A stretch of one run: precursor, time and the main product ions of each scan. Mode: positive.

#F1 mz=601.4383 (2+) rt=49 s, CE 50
# VS [above 50% of base peak]
129.5340 / 143.9274 / 154.3623 / 196.5397 / 255.6423 / 278.2357 / 323.2601 / 348.4337 / 717.1523 / 800.4968 / 883.2360 / 895.5732 / 990.4285 / 1006.7170 / 1049.9830 / 1097.0325 / 1109.8121 / 1129.5651

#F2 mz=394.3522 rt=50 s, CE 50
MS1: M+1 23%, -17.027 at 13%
# VS [above 50% of base peak]
133.8763 / 134.0967 / 342.9912 / 394.3479

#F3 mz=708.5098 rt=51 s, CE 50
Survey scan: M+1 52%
# VS [above 50% of base peak]
327.0779 / 383.1387 / 439.2040 / 495.2657 / 551.3293
# S [15-50%]
607.3900
# M [4-15%]
89.0606 / 251.0471 / 417.2060

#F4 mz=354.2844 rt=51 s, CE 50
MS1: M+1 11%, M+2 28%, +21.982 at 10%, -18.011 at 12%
# VS [above 50% of base peak]
59.0491
# S [15-50%]
60.0179 / 65.0508 / 95.1277 / 197.9551

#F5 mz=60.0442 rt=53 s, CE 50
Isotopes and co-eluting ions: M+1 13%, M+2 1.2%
# VS [above 50% of base peak]
60.0443
# S [15-50%]
43.0178
# W [below 4%]
42.0338

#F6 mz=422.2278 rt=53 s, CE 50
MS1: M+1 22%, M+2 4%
# VS [above 50% of base peak]
85.0285 / 164.0708 / 224.0920
# S [15-50%]
100.3806 / 103.7859 / 199.5327

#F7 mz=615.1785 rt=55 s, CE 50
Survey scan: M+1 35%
# VS [above 50% of base peak]
497.1526 / 615.1788
# S [15-50%]
496.1448 / 556.1656
# M [4-15%]
481.1208 / 482.1293 / 495.1379 / 511.1692 / 541.1401
# W [below 4%]
467.1055 / 469.1182 / 480.1121 / 483.1370 / 555.1557 / 597.1639

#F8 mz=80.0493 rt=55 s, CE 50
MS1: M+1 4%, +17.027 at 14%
# VS [above 50% of base peak]
80.0495
# M [4-15%]
51.6890

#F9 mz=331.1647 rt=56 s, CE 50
# VS [above 50% of base peak]
148.0756 / 267.1123 / 271.1077 / 313.1198
# S [15-50%]
55.9557 / 63.0206 / 225.1028 / 228.1598 / 241.0921 / 253.8562 / 256.0986 / 302.1025

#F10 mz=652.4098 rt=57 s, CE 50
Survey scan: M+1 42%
# VS [above 50% of base peak]
89.0600 / 184.0734 / 394.8840
# S [15-50%]
106.9915 / 227.9867

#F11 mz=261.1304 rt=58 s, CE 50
# VS [above 50% of base peak]
67.6618 / 76.5959 / 76.7620 / 91.4137 / 130.0653 / 134.3214 / 158.0599 / 191.7116

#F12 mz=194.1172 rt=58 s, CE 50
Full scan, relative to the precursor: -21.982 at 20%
# VS [above 50% of base peak]
135.0440 / 194.1175
# S [15-50%]
58.0650 / 107.0489
# M [4-15%]
59.0729

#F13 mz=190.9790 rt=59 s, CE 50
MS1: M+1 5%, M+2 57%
# VS [above 50% of base peak]
105.9633
# S [15-50%]
59.7382 / 67.0191 / 67.2143 / 86.0598 / 93.4559 / 97.6749 / 185.7708

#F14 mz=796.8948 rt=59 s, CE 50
# VS [above 50% of base peak]
500.2370

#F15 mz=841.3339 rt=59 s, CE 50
# VS [above 50% of base peak]
440.1569 / 767.4379

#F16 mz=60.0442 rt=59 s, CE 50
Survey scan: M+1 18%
# VS [above 50% of base peak]
60.0443
# S [15-50%]
43.0178
# W [below 4%]
42.0337

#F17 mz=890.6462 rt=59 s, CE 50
# VS [above 50% of base peak]
2813.2944 / 3334.0317

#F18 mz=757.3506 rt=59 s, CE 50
# VS [above 50% of base peak]
84.0803 / 110.0715
# S [15-50%]
93.0439 / 120.0812 / 159.1624

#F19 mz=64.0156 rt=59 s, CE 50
# VS [above 50% of base peak]
43.8252

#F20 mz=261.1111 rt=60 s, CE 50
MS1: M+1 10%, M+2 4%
# VS [above 50% of base peak]
52.4092 / 76.1556 / 98.1789 / 105.5742 / 109.0327 / 175.4843 / 194.7214 / 230.5434 / 248.5802

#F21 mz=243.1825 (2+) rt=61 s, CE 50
# VS [above 50% of base peak]
102.0914
# S [15-50%]
54.5392 / 64.9020 / 86.9618 / 124.3667 / 134.0842 / 167.9933 / 200.0678 / 219.2622 / 289.4505 / 319.1549 / 343.8706

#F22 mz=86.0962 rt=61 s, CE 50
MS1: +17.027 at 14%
# VS [above 50% of base peak]
86.0965
# S [15-50%]
67.6579

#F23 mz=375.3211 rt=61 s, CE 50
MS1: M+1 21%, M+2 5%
# VS [above 50% of base peak]
50.1382 / 60.8205 / 117.3077 / 120.7774 / 149.7131 / 198.5749 / 209.3640

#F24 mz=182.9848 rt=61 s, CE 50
# VS [above 50% of base peak]
151.0583
# S [15-50%]
44.4596 / 51.1257 / 67.6843 / 123.0638

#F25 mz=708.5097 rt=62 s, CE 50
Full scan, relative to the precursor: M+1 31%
# VS [above 50% of base peak]
327.0788 / 383.1404 / 439.2043 / 495.2649 / 551.3300 / 607.3907
# S [15-50%]
128.0300 / 173.0327 / 192.8405

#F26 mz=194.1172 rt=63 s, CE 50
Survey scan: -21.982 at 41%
# VS [above 50% of base peak]
135.0441
# S [15-50%]
58.0652 / 194.1177
# M [4-15%]
67.9620 / 107.0497

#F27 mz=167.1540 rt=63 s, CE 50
# VS [above 50% of base peak]
167.1540
# S [15-50%]
42.9927

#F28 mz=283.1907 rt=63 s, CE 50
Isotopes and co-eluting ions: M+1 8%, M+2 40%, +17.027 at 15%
# VS [above 50% of base peak]
89.0596 / 128.9178 / 201.8860 / 272.9583

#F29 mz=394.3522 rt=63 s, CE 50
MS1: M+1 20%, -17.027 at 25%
# VS [above 50% of base peak]
111.8911 / 141.1465 / 200.9342 / 236.0609 / 291.8467

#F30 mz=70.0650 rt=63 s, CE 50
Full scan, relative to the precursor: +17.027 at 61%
# VS [above 50% of base peak]
70.0650
# S [15-50%]
53.5287

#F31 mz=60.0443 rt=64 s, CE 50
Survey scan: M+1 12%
# VS [above 50% of base peak]
60.0443
# S [15-50%]
43.0177
# W [below 4%]
42.0338

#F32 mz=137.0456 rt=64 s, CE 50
# VS [above 50% of base peak]
137.0459
# S [15-50%]
62.1145 / 110.0351
# M [4-15%]
46.8504 / 47.1254 / 59.1448 / 65.5340 / 105.3876 / 118.0762

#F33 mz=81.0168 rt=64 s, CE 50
# VS [above 50% of base peak]
81.0169
# S [15-50%]
65.9934
# M [4-15%]
63.0065 / 69.0247
# W [below 4%]
54.0337

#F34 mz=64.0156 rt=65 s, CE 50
# VS [above 50% of base peak]
49.1105

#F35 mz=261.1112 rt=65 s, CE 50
# VS [above 50% of base peak]
54.1422 / 60.1552 / 72.5757 / 127.9623 / 139.0662

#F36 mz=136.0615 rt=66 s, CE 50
# VS [above 50% of base peak]
136.0618
# M [4-15%]
52.0227

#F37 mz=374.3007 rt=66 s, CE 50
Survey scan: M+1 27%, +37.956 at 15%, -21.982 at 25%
# VS [above 50% of base peak]
53.9224 / 64.7459 / 116.1484 / 125.3381 / 202.6927 / 297.1067

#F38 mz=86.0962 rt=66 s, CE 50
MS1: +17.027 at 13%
# VS [above 50% of base peak]
86.0964
# S [15-50%]
77.0578

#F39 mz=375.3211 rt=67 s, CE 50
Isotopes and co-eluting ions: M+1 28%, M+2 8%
# VS [above 50% of base peak]
66.9047 / 147.9384 / 230.1829 / 293.2081

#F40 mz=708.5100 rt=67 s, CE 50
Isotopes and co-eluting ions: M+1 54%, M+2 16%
# VS [above 50% of base peak]
327.0778 / 383.1402 / 495.2662 / 551.3253
# S [15-50%]
251.0456 / 439.2031 / 607.3917
# M [4-15%]
233.7929 / 431.8571 / 432.3976

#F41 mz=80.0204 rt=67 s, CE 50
# VS [above 50% of base peak]
62.0139 / 63.9976 / 64.9971 / 65.0010 / 80.0206
# S [15-50%]
41.9160

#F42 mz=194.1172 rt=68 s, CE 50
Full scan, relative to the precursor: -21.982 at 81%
# VS [above 50% of base peak]
58.0653 / 135.0442 / 194.1178
# S [15-50%]
59.0000

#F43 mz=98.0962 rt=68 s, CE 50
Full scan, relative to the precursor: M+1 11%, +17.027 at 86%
# VS [above 50% of base peak]
57.0698
# S [15-50%]
98.0966

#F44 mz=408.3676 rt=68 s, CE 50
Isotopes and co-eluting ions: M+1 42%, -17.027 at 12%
# VS [above 50% of base peak]
55.8730 / 60.8954 / 104.9815 / 228.5897 / 237.3289

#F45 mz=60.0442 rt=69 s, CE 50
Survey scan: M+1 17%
# VS [above 50% of base peak]
60.0443
# S [15-50%]
43.0178
# W [below 4%]
42.0338

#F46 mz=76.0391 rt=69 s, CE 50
# VS [above 50% of base peak]
76.0391

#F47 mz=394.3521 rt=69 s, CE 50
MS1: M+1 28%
# VS [above 50% of base peak]
122.0965 / 394.3463
# S [15-50%]
117.0809 / 330.7754

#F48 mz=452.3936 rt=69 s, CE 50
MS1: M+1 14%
# VS [above 50% of base peak]
89.0596 / 139.0456 / 176.8732 / 218.9700 / 256.7166

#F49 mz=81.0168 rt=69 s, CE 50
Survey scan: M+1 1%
# VS [above 50% of base peak]
81.0169
# S [15-50%]
65.9935
# M [4-15%]
42.0337 / 63.0065
# W [below 4%]
64.0143

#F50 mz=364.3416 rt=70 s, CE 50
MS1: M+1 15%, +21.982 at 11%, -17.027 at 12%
# VS [above 50% of base peak]
57.3790 / 61.4056

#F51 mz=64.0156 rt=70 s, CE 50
# VS [above 50% of base peak]
46.2031

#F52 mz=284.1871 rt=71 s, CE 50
# VS [above 50% of base peak]
62.5618 / 62.8665 / 72.0181 / 76.2952 / 114.2076 / 262.1739

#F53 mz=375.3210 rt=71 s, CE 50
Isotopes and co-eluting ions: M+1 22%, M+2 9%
# VS [above 50% of base peak]
59.7103 / 63.4882 / 71.3567 / 96.4869 / 103.0497 / 109.5431 / 162.0600 / 166.3664 / 166.9113

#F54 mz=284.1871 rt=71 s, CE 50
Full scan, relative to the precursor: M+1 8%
# VS [above 50% of base peak]
75.9461 / 95.1192 / 202.7855 / 241.7881

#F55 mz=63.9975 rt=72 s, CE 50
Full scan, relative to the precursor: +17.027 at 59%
# VS [above 50% of base peak]
42.0186 / 42.6464 / 43.3513 / 43.9505 / 45.8812 / 52.0042 / 55.0239

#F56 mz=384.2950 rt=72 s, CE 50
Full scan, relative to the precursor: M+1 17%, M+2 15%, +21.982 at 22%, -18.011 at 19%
# VS [above 50% of base peak]
59.0491 / 59.7194 / 69.8485 / 70.3640 / 71.2214 / 77.2464 / 164.6470 / 213.7981

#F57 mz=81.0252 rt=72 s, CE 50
# VS [above 50% of base peak]
65.9935
# S [15-50%]
63.0064
# M [4-15%]
42.0338 / 64.0141
# W [below 4%]
48.9909 / 61.0107 / 70.9453

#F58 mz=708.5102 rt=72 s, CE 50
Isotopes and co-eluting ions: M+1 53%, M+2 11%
# VS [above 50% of base peak]
327.0779 / 383.1402 / 439.2024 / 495.2659 / 551.3273
# S [15-50%]
251.0474 / 607.3939
# M [4-15%]
159.9753 / 341.2802 / 636.6713

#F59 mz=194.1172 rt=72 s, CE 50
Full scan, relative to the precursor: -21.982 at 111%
# VS [above 50% of base peak]
135.0444 / 194.1179
# S [15-50%]
68.4731 / 93.7584 / 114.3597 / 115.1624 / 166.3814 / 185.2341 / 185.3525

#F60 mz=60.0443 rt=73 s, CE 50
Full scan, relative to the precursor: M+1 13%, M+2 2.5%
# VS [above 50% of base peak]
60.0443
# S [15-50%]
43.0178
# W [below 4%]
42.0337

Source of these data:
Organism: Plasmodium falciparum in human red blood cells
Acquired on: Thermo Orbitrap Exploris 240
Run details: material: red blood cells; time: 12 h; strain: PfD7-GFP; dose: 41 µM; health: infected; chromatography: HILIC; Atlantis Premier BEH Z-HILIC (100 x 2.1mm, 1.7um)
Study: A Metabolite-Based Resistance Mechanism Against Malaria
